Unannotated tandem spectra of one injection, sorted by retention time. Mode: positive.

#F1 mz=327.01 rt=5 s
98.9851 (100%)
174.9924 (39%)
251.0013 (24%)
246.7451 (4%)
202.9423 (4%)
95.9819 (3%)
86.0025 (3%)
69.9233 (3%)
122.1017 (3%)

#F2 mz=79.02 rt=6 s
79.0222 (100%)
63.9988 (71%)
61.0118 (22%)
62.0196 (6%)

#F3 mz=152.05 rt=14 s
152.0478 (100%)
59.0740 (23%)
58.0663 (11%)
89.0607 (7%)
107.0861 (6%)

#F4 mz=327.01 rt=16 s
98.9850 (100%)
174.9927 (45%)
251.0009 (14%)
125.1406 (4%)
299.0493 (4%)

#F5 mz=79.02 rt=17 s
79.0222 (100%)
63.9988 (83%)
61.0117 (21%)
62.0196 (6%)

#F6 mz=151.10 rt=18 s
89.0607 (100%)
59.0739 (14%)

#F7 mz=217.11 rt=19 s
217.1065 (100%)
173.0814 (31%)
155.0703 (28%)
111.0445 (5%)
167.9230 (5%)
109.1438 (4%)
110.0925 (4%)
63.0902 (3%)

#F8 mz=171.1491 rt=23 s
171.1498 (100%)
89.0718 (58%)
72.0453 (28%)
83.0864 (4%)

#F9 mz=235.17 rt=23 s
235.1696 (100%)
144.9937 (15%)
73.3271 (4%)
75.5563 (4%)
161.6587 (4%)
63.6369 (3%)
78.5664 (3%)
119.3262 (3%)
66.6320 (3%)
58.8594 (3%)

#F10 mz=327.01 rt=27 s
98.9849 (100%)
174.9928 (44%)
251.0005 (18%)
212.8262 (4%)
71.9436 (3%)
177.0464 (3%)
200.8308 (3%)
187.8933 (3%)

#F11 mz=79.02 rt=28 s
79.0221 (100%)
63.9988 (74%)
61.0117 (19%)
62.0195 (3%)
62.9909 (3%)

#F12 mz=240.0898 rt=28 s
240.0906 (100%)
73.0294 (32%)
89.0606 (12%)
168.0694 (11%)
212.8276 (6%)
229.7468 (6%)

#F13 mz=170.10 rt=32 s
170.0970 (100%)
89.0718 (90%)
72.0454 (45%)
83.0864 (4%)
111.0926 (4%)
94.0888 (3%)
61.9493 (3%)
119.1189 (3%)

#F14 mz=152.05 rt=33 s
152.0477 (100%)
59.0741 (23%)
58.0662 (19%)
95.0863 (5%)
120.0821 (4%)
59.0509 (3%)

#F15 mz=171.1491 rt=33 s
171.1498 (100%)
89.0718 (56%)
72.0454 (25%)
83.0865 (5%)
55.0553 (2%)

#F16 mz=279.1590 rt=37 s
149.0238 (100%)
57.0710 (11%)

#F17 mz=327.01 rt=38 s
98.9849 (100%)
174.9928 (53%)
251.0007 (21%)
137.0618 (4%)
273.7053 (4%)

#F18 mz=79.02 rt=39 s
79.0221 (100%)
63.9988 (68%)
61.0117 (20%)
62.0195 (5%)

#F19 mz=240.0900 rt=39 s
240.0908 (100%)
73.0294 (39%)
89.0606 (23%)
168.0692 (7%)
51.9611 (5%)

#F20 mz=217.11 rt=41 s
217.1064 (100%)
173.0813 (51%)
155.0704 (40%)
111.0446 (11%)
98.9850 (7%)
212.8268 (6%)

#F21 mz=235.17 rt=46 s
235.1699 (100%)
144.9934 (14%)
179.1069 (6%)
207.2264 (5%)
70.0281 (4%)
62.0000 (3%)
78.9624 (3%)
74.9753 (3%)
54.0451 (3%)

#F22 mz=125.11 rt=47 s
125.1080 (100%)
111.0213 (34%)
122.0873 (4%)
83.0621 (4%)
56.0622 (3%)

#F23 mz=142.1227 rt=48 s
60.0456 (100%)
142.1233 (80%)
83.0865 (38%)
120.8313 (7%)
128.1326 (7%)
136.1414 (7%)

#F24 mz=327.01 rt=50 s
98.9850 (100%)
174.9927 (52%)
251.0009 (23%)
120.9391 (4%)
110.9009 (4%)
203.0672 (4%)
212.9399 (4%)
128.9082 (4%)
227.9942 (3%)
91.0176 (3%)

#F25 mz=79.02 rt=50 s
79.0222 (100%)
63.9988 (70%)
61.0118 (20%)

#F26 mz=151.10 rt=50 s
89.0608 (100%)
59.0741 (76%)
58.0663 (26%)
75.8933 (14%)
89.0655 (13%)

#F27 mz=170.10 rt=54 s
170.0970 (100%)
89.0718 (85%)
72.0454 (36%)
83.0865 (5%)

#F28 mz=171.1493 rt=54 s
171.1499 (100%)
89.0719 (52%)
72.0455 (29%)
83.0867 (6%)

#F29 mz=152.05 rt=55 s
152.0479 (100%)
59.0740 (23%)
58.0662 (16%)
89.0608 (7%)
106.8500 (3%)
133.0837 (3%)
130.0287 (3%)
69.9988 (3%)
57.9601 (3%)
56.0854 (3%)

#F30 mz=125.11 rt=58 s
125.1080 (100%)
111.0215 (35%)
121.9780 (3%)
104.0218 (3%)
65.0459 (3%)
66.8937 (3%)
51.0000 (2%)

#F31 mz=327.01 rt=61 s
98.9850 (100%)
174.9925 (43%)
251.0005 (9%)
193.8822 (4%)
245.0711 (4%)
114.9871 (4%)
191.0242 (4%)

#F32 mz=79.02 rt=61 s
79.0222 (100%)
63.9988 (69%)
61.0117 (21%)
62.0196 (6%)
62.9911 (2%)

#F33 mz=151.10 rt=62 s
59.0740 (100%)
89.0607 (82%)
58.0663 (40%)
134.0603 (25%)
92.9897 (19%)

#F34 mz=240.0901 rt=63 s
240.0911 (100%)
73.0295 (29%)
89.0606 (11%)
168.0695 (9%)
54.9470 (3%)

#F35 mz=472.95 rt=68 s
472.9487 (100%)
431.2337 (12%)
376.1761 (10%)
368.8116 (8%)
375.1738 (7%)
142.8422 (7%)
64.0421 (6%)
80.0089 (6%)
50.0725 (6%)
50.0171 (6%)

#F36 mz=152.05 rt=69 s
152.0478 (100%)
59.0740 (15%)
58.0662 (15%)
89.0607 (3%)
110.1463 (3%)
85.0014 (2%)

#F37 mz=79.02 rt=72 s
79.0222 (100%)
63.9988 (75%)
61.0118 (22%)
62.0195 (3%)

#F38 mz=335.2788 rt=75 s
89.0606 (100%)
195.1234 (79%)
133.0865 (54%)
85.1021 (54%)
71.0865 (51%)
335.2802 (48%)
57.0710 (33%)
177.1127 (16%)
107.0710 (8%)
151.0971 (8%)
99.1178 (7%)
83.0864 (7%)
196.1267 (4%)
141.1645 (4%)

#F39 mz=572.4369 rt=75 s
89.0606 (100%)
133.0865 (70%)
572.4390 (46%)
85.1021 (42%)
71.0866 (38%)
177.1128 (24%)
57.0710 (23%)
555.4117 (13%)
83.0865 (9%)
117.0917 (8%)
141.1643 (8%)
73.0659 (6%)
99.1176 (6%)
87.0450 (6%)
273.2443 (5%)
229.2167 (5%)
221.1395 (5%)
415.2551 (4%)

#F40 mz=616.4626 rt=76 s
89.0606 (100%)
133.0865 (75%)
616.4655 (59%)
85.1021 (42%)
71.0866 (37%)
177.1129 (27%)
57.0710 (25%)
599.4396 (14%)
117.0917 (10%)
87.0450 (9%)
83.0865 (8%)
73.0658 (8%)
141.1642 (7%)
229.2170 (7%)
273.2436 (7%)
99.1176 (7%)
221.1392 (6%)
459.2817 (4%)
131.0708 (4%)

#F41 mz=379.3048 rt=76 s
89.0606 (100%)
133.0865 (77%)
379.3067 (57%)
239.1497 (47%)
85.1021 (45%)
71.0866 (41%)
57.0710 (26%)
177.1127 (16%)
83.0865 (9%)
151.0972 (7%)
141.1642 (6%)
229.2174 (6%)
99.1177 (6%)
195.1234 (5%)
273.2437 (4%)

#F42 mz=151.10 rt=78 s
89.0606 (100%)
122.0325 (3%)
90.0641 (3%)

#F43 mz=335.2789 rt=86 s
89.0606 (100%)
195.1234 (84%)
85.1021 (58%)
133.0865 (56%)
335.2802 (53%)
71.0866 (51%)
57.0710 (35%)
177.1128 (14%)
83.0864 (8%)
107.0710 (8%)
151.0969 (7%)
99.1176 (5%)
196.1267 (4%)
141.1641 (4%)

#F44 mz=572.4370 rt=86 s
89.0606 (100%)
133.0865 (74%)
572.4389 (53%)
85.1021 (45%)
71.0865 (37%)
57.0710 (27%)
177.1127 (26%)
555.4124 (16%)
141.1643 (10%)
83.0864 (9%)
117.0917 (9%)
73.0658 (7%)
229.2172 (6%)
273.2437 (6%)
87.0449 (6%)
99.1178 (6%)
221.1391 (6%)
415.2558 (6%)
131.0714 (3%)

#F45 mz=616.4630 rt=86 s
89.0606 (100%)
133.0865 (72%)
616.4655 (59%)
85.1021 (45%)
71.0866 (35%)
177.1127 (27%)
57.0710 (25%)
599.4384 (13%)
83.0864 (10%)
87.0450 (9%)
117.0918 (9%)
141.1642 (8%)
73.0658 (8%)
229.2173 (7%)
273.2426 (6%)
99.1175 (6%)
221.1395 (6%)
131.0708 (3%)

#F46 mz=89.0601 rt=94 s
89.0606 (100%)
70.0661 (49%)
72.0453 (24%)
71.0696 (4%)
53.0456 (3%)

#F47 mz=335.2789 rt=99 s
89.0606 (100%)
195.1235 (84%)
85.1021 (56%)
133.0865 (56%)
335.2799 (54%)
71.0866 (45%)
57.0710 (35%)
177.1131 (16%)
83.0866 (9%)
151.0968 (9%)
107.0711 (8%)
99.1179 (5%)
141.1645 (5%)

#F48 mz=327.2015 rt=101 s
89.0606 (100%)
133.0864 (78%)
327.2055 (36%)
177.1127 (22%)
283.1756 (8%)
98.9850 (8%)
239.1494 (4%)
174.9930 (4%)
87.0449 (3%)

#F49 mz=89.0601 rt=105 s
70.0662 (100%)
72.0454 (82%)
89.0606 (27%)
72.0818 (16%)
71.0694 (5%)
58.0298 (5%)

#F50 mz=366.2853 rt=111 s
209.1028 (100%)
349.2595 (92%)
163.0972 (90%)
103.0398 (57%)
85.1021 (39%)
191.0922 (37%)
71.0866 (34%)
147.1021 (31%)
87.0450 (26%)
57.0710 (24%)
59.0503 (20%)
103.0762 (20%)
89.0607 (16%)
165.1127 (14%)
229.2171 (12%)
77.0608 (10%)
350.2631 (10%)
83.0866 (8%)
303.2532 (7%)
107.0712 (7%)
366.2862 (6%)
141.1642 (5%)
99.1176 (5%)
147.0660 (4%)
210.1060 (4%)
133.0864 (4%)
164.1003 (3%)

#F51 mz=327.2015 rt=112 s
89.0606 (100%)
133.0865 (77%)
177.1128 (22%)
283.1767 (8%)
98.9850 (7%)
174.9931 (4%)
239.1496 (4%)
87.0450 (3%)
221.1388 (3%)

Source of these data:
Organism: Solirubrobacter_sp
Mass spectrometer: Q Exactive
Preparation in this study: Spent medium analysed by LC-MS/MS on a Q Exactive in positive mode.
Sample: method: Q Exactive, positive mode, LC-MS/MS; strain: URHD0082; material: spent medium; treatment: bacterial isolate incubation in plant exudates
Dataset: Avena isolates exudates uptake
